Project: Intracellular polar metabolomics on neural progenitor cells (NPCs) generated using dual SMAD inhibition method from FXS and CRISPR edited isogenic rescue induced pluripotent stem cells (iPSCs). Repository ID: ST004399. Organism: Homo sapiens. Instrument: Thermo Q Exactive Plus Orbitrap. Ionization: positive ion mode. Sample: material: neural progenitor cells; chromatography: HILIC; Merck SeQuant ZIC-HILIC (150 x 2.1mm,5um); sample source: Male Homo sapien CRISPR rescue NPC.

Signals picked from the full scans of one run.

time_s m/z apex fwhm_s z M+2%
961 827.920 7.8e4 51 - -
961 105.106 4.6e4 14 - -
962 91.055 9.3e4 33 - -
962 352.971 3.7e4 13 - -
962 175.090 3.4e4 19 - -
965 113.112 3.1e4 26 - -
965 232.083 2.9e4 10 - -
967 136.067 3.9e4 7 - -
967 122.078 3.8e4 12 - -
967 203.102 3.2e4 13 - -
967 105.122 3.1e4 12 - -
968 313.175 4.8e4 20 - -
968 178.086 4.8e4 12 - -
968 149.096 4.1e4 17 - -
968 223.154 3.7e4 17 - -
968 134.071 2.7e4 12 - -
970 107.071 3.9e4 10 - -
970 108.081 3.1e4 17 - -
970 167.106 2.8e4 13 - -
971 621.318 8.3e4 10 - -
971 709.647 6.5e4 23 - -
971 123.079 3.8e4 26 - -
973 168.102 4.0e4 30 - -
973 120.066 3.9e4 22 - -
973 195.088 3.6e4 39 - -
974 156.042 1.7e5 9 - -
974 173.201 3.4e4 16 - -
976 828.421 6.8e4 19 - -
976 398.264 3.6e4 19 - -
976 174.149 3.4e4 16 - -
978 182.129 3.9e4 22 - -
978 133.133 3.4e4 14 - -
978 285.200 3.3e4 26 - -
980 338.908 4.0e4 7 - -
981 149.060 4.1e4 16 - -
981 147.084 3.3e4 16 - -
